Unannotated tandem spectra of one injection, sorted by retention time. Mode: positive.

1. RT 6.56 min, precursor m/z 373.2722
over 50%: m/z 355.2641 373.2707
15 to 50%: m/z 247.1713 337.2433 356.2640 357.2785
4 to 15%: m/z 95.0892 109.1023 129.0645 147.1105 159.1145 162.1348 171.1186 175.1140 177.1327 177.1645 189.1278 213.1583 217.0892 228.1858 245.1533 254.1965 264.2863 313.2192 335.7804 339.1377 358.2838 359.2864

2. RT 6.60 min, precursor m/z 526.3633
over 50%: m/z 142.0262
15 to 50%: m/z 149.1296 385.3460
4 to 15%: m/z 105.9572 151.0098 151.1106 169.0985 178.1661 181.1227 184.0566 189.1609 227.0924 231.1714 243.2165 255.0473 261.1358 261.1843 337.2547 337.9845 340.2700 389.3147 413.1787 419.1192 427.1996 483.2213 498.9485 505.3584 524.3344

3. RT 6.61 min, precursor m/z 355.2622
over 50%: m/z 355.2656
15 to 50%: m/z 81.0734 131.0868 161.1324 171.1128 199.1399 213.1598 239.1783 245.2090 265.2606 281.1152 308.1729 339.2256
4 to 15%: m/z 93.0695 96.0845 99.0578 161.1011 186.0496 203.0575 209.0847 216.7659 220.0879 227.1092 247.0923 253.1522 266.9554 315.0653 336.9383

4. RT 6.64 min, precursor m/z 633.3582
over 50%: m/z 633.3566
4 to 15%: m/z 79.0550 144.1091 145.1028 151.0745 198.1351 219.0120 255.1106 262.2629 268.2169 281.2221 285.2393 299.1523 307.2729 340.2269 411.2479 419.2848 428.2903 443.3054 455.0868 534.4467 539.0686 558.4487 562.7510 587.0967 609.3371 619.4266 631.2695

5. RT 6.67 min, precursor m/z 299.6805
over 50%: m/z 256.1527 265.1553
15 to 50%: m/z 163.0703 189.0901 199.1502 220.1264 224.1249 238.1416 248.1446 266.1581 268.1491 274.1577 280.2578
4 to 15%: m/z 82.9818 93.0738 144.0706 147.1163 156.9816 175.0910 189.1657 196.1182 215.7759 227.1232 229.1366 257.1571 264.3037 280.2324 285.1526

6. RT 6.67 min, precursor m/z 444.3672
over 50%: m/z 444.3710
4 to 15%: m/z 81.0709 85.0287 126.1344 133.0975 200.8548 265.2514 289.2330 303.2206 319.6552 351.1866 424.2480 428.3211 435.1383 441.3558 442.2556 442.2924
up to 4%: m/z 120.0935 121.1001 141.0304 154.1342 173.9995 209.1892 230.1142 267.1767 307.0944 311.2233 380.1309

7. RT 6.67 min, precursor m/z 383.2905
over 50%: m/z 383.2908
15 to 50%: m/z 119.0834 135.1140 163.1120 173.1290 213.1634 243.2118 248.1059 354.2523 381.2578
4 to 15%: m/z 93.0741 95.0885 131.0815 132.0879 133.0989 145.0975 159.0903 161.0980 171.0116 189.0818 203.1399 206.0854 206.2099 259.0758 263.0272 329.2447 372.1716 381.3129

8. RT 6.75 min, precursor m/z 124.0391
over 50%: m/z 124.0392
4 to 15%: m/z 117.9615

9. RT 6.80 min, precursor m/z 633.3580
over 50%: m/z 633.3553
4 to 15%: m/z 130.0839 144.1024 318.3020
up to 4%: m/z 85.0294 87.0590 91.0575 95.0887 107.0836 109.0205 131.0844 133.1019 159.0779 173.1308 176.0825 185.1331 214.0991 215.0345 274.1143 301.1960 374.7416 407.2289 409.3173 411.2418 471.3216 510.3448 599.3886 619.3135

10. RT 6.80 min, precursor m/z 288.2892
over 50%: m/z 288.2867
15 to 50%: m/z 205.0811 270.2786
4 to 15%: m/z 81.0721 109.0471 161.0617 167.1073 168.0285 188.9247 196.0917 204.0977 218.1183 237.1302 240.2707 252.2724 266.1375 268.2729 271.0858 278.2166

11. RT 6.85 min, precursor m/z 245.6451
over 50%: m/z 225.1318 234.1370
15 to 50%: m/z 96.0892 109.1051 122.1026 124.0836 135.1147 147.1156 167.0691 177.0862 178.0916 184.0869 189.0330 197.1017 200.0437 207.1240 243.1433
4 to 15%: m/z 117.0896 120.0788 133.1024 157.0998 161.1290 187.2016 207.0710 216.1253

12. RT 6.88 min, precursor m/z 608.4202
over 50%: m/z 357.2780 449.2562 608.4220
15 to 50%: m/z 358.2808 413.2359 431.2462 450.2625 467.2696
4 to 15%: m/z 149.1354 215.1755 395.2252 414.2366 429.2356 432.2490 447.2398 468.2618 590.4086 599.4189 599.9160
up to 4%: m/z 189.1673 261.1816 421.2877

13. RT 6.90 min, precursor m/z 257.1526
over 50%: m/z 234.1365
15 to 50%: m/z 225.1308 233.1300 246.1467
4 to 15%: m/z 81.0715 83.0870 93.0730 107.0868 147.1160 164.0796 170.0796 191.1034 197.1045 198.1103 216.1237 237.1414 239.0925 243.1413 245.1378 257.1500
up to 4%: m/z 95.0854 177.0286 207.1217 221.0835 228.1415 228.1821 236.1320 255.1487

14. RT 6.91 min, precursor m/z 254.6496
over 50%: m/z 225.1298 234.1370
15 to 50%: m/z 83.0867 109.1029 121.1007 150.0630 184.0907 197.1031 207.1151 216.1357 221.0835 237.0752 246.1481
4 to 15%: m/z 95.0903 146.0180 153.0214 177.0837 189.1051 191.0979 195.0665 198.1118 212.0515 212.2427 227.1280 228.2880 233.1286 245.8827 247.0910

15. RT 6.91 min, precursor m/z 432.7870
over 50%: m/z 357.2786 412.2710 413.2368 421.2773 431.2456
15 to 50%: m/z 358.2844 395.2242 403.2705 412.7771 414.2354 421.7828
4 to 15%: m/z 119.0868 121.1000 135.1173 149.1350 161.1297 168.0669 195.1347 215.1761 261.1812 265.1905 275.1612 339.2674 394.2688 403.7666 411.7641 422.2787 431.2036

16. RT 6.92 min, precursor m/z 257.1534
over 50%: m/z 225.1311 234.1366 246.1479
15 to 50%: m/z 233.1275 237.1433 243.1417 255.1540
4 to 15%: m/z 81.0737 84.0052 95.0880 107.0841 109.1012 121.0978 130.0465 144.0623 156.0632 168.0775 170.0771 171.0773 177.0872 184.0930 193.0961 216.1231 226.1330 237.0805 238.1493 239.0927 248.1463

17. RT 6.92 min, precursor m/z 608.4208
over 50%: m/z 357.2762 608.4201
15 to 50%: m/z 413.2368 431.2464 449.2550
4 to 15%: m/z 135.1178 147.1161 221.1502 235.1590 247.1699 261.1891 275.2011 339.2622 358.2805 395.2250 396.2225 421.2767 429.2386 432.2520 447.2437 450.2581 467.2643 468.2727 590.9141 599.4190
up to 4%: m/z 215.1728 403.7635 411.2179

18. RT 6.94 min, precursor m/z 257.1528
over 50%: m/z 225.1321 234.1383 246.1473
15 to 50%: m/z 237.1401 243.1402 255.1534
4 to 15%: m/z 81.0722 93.0696 109.1039 119.0840 137.1417 144.0625 175.0289 175.1455 178.0895 179.0854 184.0914 185.0495 187.0964 197.0954 198.1086 204.1211 207.1234 216.1216 224.1244 233.1311 235.1403 239.7329

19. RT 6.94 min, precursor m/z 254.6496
over 50%: m/z 225.1321 234.1361
15 to 50%: m/z 95.0862 146.1023 171.0903 197.1040 207.1834 216.1238 228.0644 237.1414 242.1401 246.1457
4 to 15%: m/z 148.1087 161.1367 183.0287 184.0981 189.0961 198.1095 210.0887 221.0901 233.1285 235.0945 252.0862

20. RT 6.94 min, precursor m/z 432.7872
over 50%: m/z 357.2787 403.2663 412.2743 413.2340 421.2786 431.2470
15 to 50%: m/z 358.2784 395.2227 403.7671 412.7778 414.2422
4 to 15%: m/z 135.1164 149.1345 161.1333 175.1497 247.1725 261.1863 275.1922 301.2087 357.2416 396.2285 411.2184 411.2678 412.2229 413.2819 415.2910 421.7813 422.7773

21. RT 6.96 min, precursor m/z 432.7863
over 50%: m/z 357.2756 412.2744 431.2440
15 to 50%: m/z 358.2786 403.2694 412.7726 413.2366 414.2371 421.2770
4 to 15%: m/z 159.1171 175.1442 195.1379 201.1622 215.1801 221.1549 247.1688 394.2655 394.7723 395.2274 404.2784 411.2770 412.2226 413.2815 413.7537 414.3132 415.3153 421.7821 422.2884

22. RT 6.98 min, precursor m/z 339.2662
over 50%: m/z 339.2697
15 to 50%: m/z 119.0864 173.1329 245.1526 265.2039 273.6977 321.2573
4 to 15%: m/z 135.1181 137.1307 147.1190 168.0988 169.0467 199.1450 202.0689 215.1761 218.9816 224.0403 227.1752 229.1558 248.2389 256.2609 260.1867 269.1856 282.2777 292.2030 306.1703 310.0916 337.2071

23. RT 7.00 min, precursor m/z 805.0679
over 50%: m/z 415.2804
15 to 50%: m/z 357.2785 413.2661 416.2850 433.2906
4 to 15%: m/z 329.2456 358.2867 411.2146 414.2656 449.2585 608.4208 608.9168 609.4228
up to 4%: m/z 417.2883

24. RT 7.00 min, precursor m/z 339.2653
over 50%: m/z 339.2641
15 to 50%: m/z 275.1296 321.2634
4 to 15%: m/z 85.1025 117.0572 119.0834 125.1010 135.0055 135.1153 136.0311 137.1371 183.1135 200.1985 244.1523 247.0055 255.2288 273.6989 291.2224 293.1252 308.1231 312.9975 322.2629 323.2464 330.6622 337.0949 337.2425 337.2758

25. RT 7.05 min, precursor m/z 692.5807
over 50%: m/z 282.2770 300.2873
15 to 50%: m/z 283.2812 301.2887
4 to 15%: m/z 252.2717 357.2690

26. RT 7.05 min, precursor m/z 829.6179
over 50%: m/z 299.2551 357.2769 440.2748
15 to 50%: m/z 358.2794 383.2886 401.3070 433.1970 437.1930 441.2838
4 to 15%: m/z 137.1334 171.1161 181.1179 201.1635 225.1650 235.1678 247.1683 263.1984 275.2030 307.2623 337.2538 355.2623 375.2917 384.2916 402.3026 419.3173 422.2648 437.2609 438.2024

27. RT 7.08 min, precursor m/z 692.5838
over 50%: m/z 282.2780 300.2887
15 to 50%: m/z 283.2823 301.2868
4 to 15%: m/z 92.0598 135.1179 184.2048 216.1826 227.1431 230.7597 247.1028 252.2713 253.2748 264.2717 270.1679 280.0860 284.9250 302.2975 337.2054 371.0281 386.1033 404.2290 537.3077 549.2400 600.3508 625.2153 645.6675 651.3934

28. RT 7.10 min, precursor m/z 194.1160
over 50%: m/z 194.1148
15 to 50%: m/z 120.0815
4 to 15%: m/z 131.9743 133.0593 136.0460 169.0739 177.0889 182.0395
up to 4%: m/z 135.0443

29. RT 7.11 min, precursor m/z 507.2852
over 50%: m/z 507.2878
15 to 50%: m/z 81.0721 95.0863 133.1022 146.0603 162.0202 179.0490 445.1814 463.2081
4 to 15%: m/z 101.0596 119.0854 129.0665 131.0893 135.1235 149.1369 195.0935 217.1190 249.1979 291.3630 357.2256 404.2690 433.2244 458.2955 468.2195 471.3388 483.5281 487.2657 505.2724

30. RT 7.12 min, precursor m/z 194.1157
over 50%: m/z 194.1171
15 to 50%: m/z 131.9987
4 to 15%: m/z 95.0524 100.9905 119.0701 135.0300 149.0146 157.0095 172.1021 172.9738 176.9671

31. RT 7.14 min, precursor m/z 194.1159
over 50%: m/z 194.1157
15 to 50%: m/z 135.0444
4 to 15%: m/z 101.0590 116.9576 119.0021 137.1124 153.0369
up to 4%: m/z 80.9480

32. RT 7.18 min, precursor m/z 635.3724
over 50%: m/z 635.3702
4 to 15%: m/z 85.0282 130.0871 144.0999 183.0652 225.0180 269.2225 313.2708 314.2789 548.1384 611.3348 632.4805
up to 4%: m/z 133.0999 157.0835 179.0508 204.0608 303.2611 413.2645 413.6910 437.2216 483.3316 505.1115 516.3225 570.2330 577.2696 601.3968 617.4191 633.3429

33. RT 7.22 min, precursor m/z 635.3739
over 50%: m/z 635.3743
4 to 15%: m/z 91.0416 98.9866 105.0698 115.0668 122.0283 127.0403 137.1303 142.9710 159.0249 228.1772 232.0765 313.2783 317.0670 330.0670 353.2109 413.2701 422.3634 463.1933 521.3422 565.4450 574.3161 576.2480 614.4573 632.4185 632.5806 633.3400 633.5791

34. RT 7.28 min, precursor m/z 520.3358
over 50%: m/z 184.0719 520.3351
4 to 15%: m/z 124.9990 131.0845 142.9360 155.0667 159.1184 185.0696 195.0005 209.0848 273.2203 277.2130 287.2056 305.1697 313.2707 324.8782 332.1232 337.2739 365.1245 371.2081 379.2401 395.1700 419.2799 502.3444 514.7905 517.3484 518.0120 518.3510

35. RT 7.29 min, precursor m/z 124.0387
over 50%: m/z 124.0383
15 to 50%: m/z 123.0587 124.0897
4 to 15%: m/z 123.0915

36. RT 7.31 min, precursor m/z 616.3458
over 50%: m/z 286.0673 616.3481
4 to 15%: m/z 127.0335 137.0751 140.0672 155.0104 167.0317 175.1521 206.1311 207.0061 226.0247 226.0648 299.2568 338.1655 367.1755 387.3350 513.2682 539.1410 540.3174 541.3452 554.7733 576.2041 593.3387 598.3459 599.3068 610.1558 613.2687 614.3336

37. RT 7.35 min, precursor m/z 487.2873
over 50%: m/z 487.2835
15 to 50%: m/z 485.3655
4 to 15%: m/z 84.0813 85.0290 121.0988 124.9402 126.0314 160.1178 161.0994 178.0556 184.0738 199.0685 212.0971 215.0121 247.1174 255.1313 257.2321 299.2823 299.9898 305.2457 313.2697 332.2496 359.1520 360.1820 414.0141 450.3118 484.3676 485.2705

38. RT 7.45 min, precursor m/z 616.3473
over 50%: m/z 616.3484
15 to 50%: m/z 286.0671
4 to 15%: m/z 98.9854 184.0362 189.1178 204.0852 207.0075 225.0210 243.0258 268.0622 287.0666 313.2699 343.0564 345.1151 422.0085 489.8519 598.3004 599.3167 613.3831 613.4374
up to 4%: m/z 171.1164 225.1835 250.0460 272.0744 299.1260 440.2419 573.2487 577.3400

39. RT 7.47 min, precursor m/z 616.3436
over 50%: m/z 286.0668 616.3400
4 to 15%: m/z 86.1021 109.0333 118.0901 127.0475 127.1489 130.0497 147.0435 160.8456 173.1299 203.1037 223.0861 243.0205 267.0865 343.0421 362.2734 369.1119 408.3357 434.1432 440.1442 458.3421 481.3317 491.1579 493.0734 566.7057 578.3075 596.3598

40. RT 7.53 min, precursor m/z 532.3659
over 50%: m/z 532.3662
4 to 15%: m/z 201.0671 202.0702 260.1148 483.3268 500.5485 530.3201
up to 4%: m/z 112.0870 117.0713 145.0582 156.0476 165.1539 185.1258 195.0032 203.1781 213.0490 215.0408 234.1348 243.0871 259.1012 298.1348 361.2946 369.1422 382.1609 393.6895 417.2213 478.3077 530.2899

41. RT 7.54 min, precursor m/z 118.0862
over 50%: m/z 118.0861
4 to 15%: m/z 78.9299

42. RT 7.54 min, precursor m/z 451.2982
over 50%: m/z 179.0478 313.2739
15 to 50%: m/z 162.0205 451.3029
4 to 15%: m/z 76.0237 81.0717 95.0865 123.1164 137.1343 149.1289 155.0111 163.1459 180.0502 191.1830 205.1977 216.0619 273.2587 282.2764 299.2651 314.2714 359.2401 393.2463 436.2775 437.2864
up to 4%: m/z 109.1035 111.1203 205.1226 369.2003

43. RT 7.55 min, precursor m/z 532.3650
over 50%: m/z 532.3658
15 to 50%: m/z 201.0682
4 to 15%: m/z 243.0867 260.1148
up to 4%: m/z 128.0899 138.0994 141.0941 141.1280 209.1041 213.1271 221.1492 226.1218 230.9828 248.0691 259.1089 279.1661 370.2444 386.2936 388.2852 404.1582 408.3128 473.3293 479.2472 512.3367 513.3484 521.8086 524.3267 529.3362

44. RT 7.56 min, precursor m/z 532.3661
over 50%: m/z 532.3688
4 to 15%: m/z 81.0709 184.0756 201.0675 213.1153 243.0861 260.1212 468.2055
up to 4%: m/z 93.0729 121.1000 137.1277 191.1793 198.9696 203.0639 220.8550 238.1900 262.1284 275.0662 284.1725 315.8918 337.1887 337.2107 348.0499 377.0522 381.1506 438.2399 498.4979 518.3256

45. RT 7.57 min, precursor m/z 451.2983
over 50%: m/z 313.2721
15 to 50%: m/z 436.2802
4 to 15%: m/z 155.0089 162.0219 179.0481 282.2796 314.2766 393.2409 451.2991
up to 4%: m/z 149.1319 216.0613 437.2859

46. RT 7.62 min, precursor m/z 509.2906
over 50%: m/z 337.2728
15 to 50%: m/z 155.0115
4 to 15%: m/z 97.0996 98.9862 126.0268 136.0503 154.9395 159.1195 165.1455 167.0914 179.1768 184.0758 193.0488 231.0435 247.0441 263.2360 265.2021 337.2090 338.2742 340.2956 383.2851 393.7368 417.2377 449.2106 473.2725 489.3205 507.2648 507.3543

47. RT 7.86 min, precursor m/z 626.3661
over 50%: m/z 286.0658 626.3614
15 to 50%: m/z 292.2978 534.3187
4 to 15%: m/z 127.0415 171.0009 200.1864 207.0072 216.0257 218.9956 225.0100 243.0264 268.0598 270.0730 293.2973 331.1798 386.0353 420.1595 441.9377 478.2779 535.3250 537.3211 610.5750 623.3705
up to 4%: m/z 209.1215 234.1821 246.1993 286.0118

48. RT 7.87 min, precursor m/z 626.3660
over 50%: m/z 286.0692 626.3657
15 to 50%: m/z 292.2973 534.3193
4 to 15%: m/z 134.0593 162.1106 207.0053 225.0149 243.0238 268.0608 287.0702 293.3027 310.3027 390.2692 535.3171 608.3585 623.2931
up to 4%: m/z 86.0618 141.1473 142.0241 165.0867 211.0333 332.1870 511.6798 518.4483 534.2510 581.7726 624.4622

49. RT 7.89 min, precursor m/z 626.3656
over 50%: m/z 286.0665 626.3678
15 to 50%: m/z 292.2989 534.3187
4 to 15%: m/z 110.0388 142.0245 155.0114 162.1146 207.0044 225.0188 226.0158 243.0273 268.0512 287.0679 293.3110 390.2848 535.3206 536.3190 608.3855
up to 4%: m/z 231.1083 269.0640 275.1798 310.3098 457.2014 493.2236 570.2981 609.3619 624.3426

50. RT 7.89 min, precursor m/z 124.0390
over 50%: m/z 124.0387
4 to 15%: m/z 80.0515

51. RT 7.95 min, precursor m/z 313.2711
over 50%: m/z 313.2710
15 to 50%: m/z 294.2447 311.3055
4 to 15%: m/z 81.0710 85.1031 100.1227 109.1000 111.1210 120.0820 161.0971 167.1382 168.0343 169.9194 172.9610 189.1134 195.0169 211.1679 216.9184 239.2426 246.9887 255.1498 270.0996 281.3143 286.1760 289.1472 296.2901 301.9772 304.1348

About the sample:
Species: Mus musculus
Acquired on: maXis
Sample: material: feces; time: 6 months; antibiotics: none; extract: ethanol-water (9:1); method: reverse phase C18, ESI positive, maXis Impact HD; health: T1d, NASH driven HCC; strain: C57Bl/6; treatment: high-fat diet
Title: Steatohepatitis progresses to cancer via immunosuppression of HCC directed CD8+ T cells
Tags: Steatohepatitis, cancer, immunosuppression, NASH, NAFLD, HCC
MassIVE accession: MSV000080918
